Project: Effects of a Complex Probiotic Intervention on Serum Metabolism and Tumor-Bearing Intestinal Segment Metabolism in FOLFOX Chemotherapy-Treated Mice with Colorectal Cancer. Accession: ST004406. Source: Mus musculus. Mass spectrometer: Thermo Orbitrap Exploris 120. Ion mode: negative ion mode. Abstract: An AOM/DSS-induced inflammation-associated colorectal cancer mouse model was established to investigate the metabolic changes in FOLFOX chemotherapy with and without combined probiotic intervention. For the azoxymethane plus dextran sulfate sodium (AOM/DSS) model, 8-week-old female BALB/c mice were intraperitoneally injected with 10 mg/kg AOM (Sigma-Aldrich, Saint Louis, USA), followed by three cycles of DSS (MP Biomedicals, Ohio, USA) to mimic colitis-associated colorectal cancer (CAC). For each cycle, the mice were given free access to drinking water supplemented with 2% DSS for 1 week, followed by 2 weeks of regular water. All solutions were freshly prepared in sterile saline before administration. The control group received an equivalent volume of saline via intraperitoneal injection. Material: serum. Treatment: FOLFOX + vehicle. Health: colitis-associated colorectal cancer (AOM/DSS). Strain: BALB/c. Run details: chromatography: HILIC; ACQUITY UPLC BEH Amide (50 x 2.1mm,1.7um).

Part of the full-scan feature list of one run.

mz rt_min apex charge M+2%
663.915 3.44 2.1e5 - -
569.932 3.44 1.8e5 - -
112.985 3.44 1.8e5 - -
556.942 3.44 1.7e5 - -
141.032 3.44 1.6e5 - -
630.929 3.44 1.5e5 - -
610.933 3.44 1.4e5 - -
194.905 3.44 1.4e5 - -
810.881 3.44 1.3e5 - -
269.248 3.44 1.0e5 - -
116.928 3.44 9.7e4 - -
822.861 3.44 9.1e4 - -
143.034 3.44 8.6e4 - -
227.201 3.44 8.5e4 - -
125.899 3.44 8.5e4 - -
916.845 3.44 6.6e4 - -
187.108 3.44 5.8e4 - -
426.960 3.44 5.6e4 - -
220.118 3.45 1.0e6 - -
286.973 3.45 5.7e5 - -
434.947 3.45 3.9e5 - -
146.082 3.45 3.8e5 - -
622.914 3.45 2.8e5 - -
352.944 3.45 2.5e5 - -
156.990 3.45 2.1e5 - -
299.005 3.45 1.6e5 - -
728.877 3.45 1.5e5 - -
123.902 3.45 1.4e5 - -
540.911 3.45 1.4e5 - -
183.027 3.45 1.3e5 - -
528.931 3.45 1.2e5 - -
769.879 3.45 9.3e4 - -
687.876 3.45 9.0e4 - -
581.912 3.45 8.0e4 - -
548.927 3.45 7.6e4 - -
111.020 3.45 7.1e4 - -
580.903 3.45 5.9e4 - -
218.006 3.45 5.9e4 - -
257.239 3.45 5.6e4 - -
560.908 3.45 5.2e4 - -
415.305 3.45 5.0e4 - -
570.434 3.45 4.8e4 - -
789.877 3.45 4.6e4 - -
141.041 3.45 4.5e4 - -
548.955 3.45 4.0e4 - -
112.040 3.45 3.7e4 - -
204.970 3.46 3.5e5 - -
270.941 3.46 1.6e5 - -
474.939 3.46 1.2e5 - -
716.897 3.46 1.1e5 - -
392.937 3.46 9.4e4 - -
642.910 3.46 9.2e4 - -
589.928 3.46 9.0e4 - -
834.842 3.46 9.0e4 - -
157.970 3.46 8.6e4 - -
646.875 3.46 8.5e4 - -
736.894 3.46 8.1e4 - -
310.934 3.46 7.5e4 - -
304.235 3.46 7.3e4 - -
613.890 3.46 6.9e4 - -
634.895 3.46 6.8e4 - -
695.893 3.46 6.7e4 - -
140.994 3.46 6.6e4 - -
295.227 3.46 6.0e4 - -
752.839 3.46 5.1e4 - -
376.905 3.46 5.0e4 - -
344.957 3.46 5.0e4 - -
188.939 3.46 4.7e4 - -
631.433 3.46 4.7e4 - -
875.844 3.46 4.5e4 - -
564.872 3.46 4.0e4 - -
666.871 3.46 3.6e4 - -
1034.790 3.46 3.3e4 - -
686.868 3.46 3.1e4 - -
858.804 3.46 3.0e4 - -
171.066 3.47 2.8e5 - -
683.912 3.47 1.0e5 - -
654.891 3.47 6.7e4 - -
458.908 3.47 5.7e4 - -
262.954 3.47 5.4e4 - -
781.860 3.47 4.4e4 - -
846.824 3.47 3.6e4 - -
811.881 3.47 3.0e4 - -
217.002 3.48 6.4e5 - -
217.107 3.48 3.6e5 - -
131.034 3.48 1.1e5 - -
182.988 3.48 9.1e4 - -
164.977 3.48 5.4e4 - -
928.826 3.48 4.4e4 - -
587.474 3.48 3.1e4 - -
146.973 3.49 3.6e4 - -
286.059 3.51 1.2e6 - -
239.076 3.51 3.6e5 - -
368.062 3.51 3.0e5 - -
179.055 3.51 2.7e5 - -
242.051 3.51 1.8e5 - -
173.081 3.52 1.7e5 - -
173.092 3.52 6.9e4 - -
341.108 3.53 5.5e5 - -
121.029 3.53 3.5e5 1 -
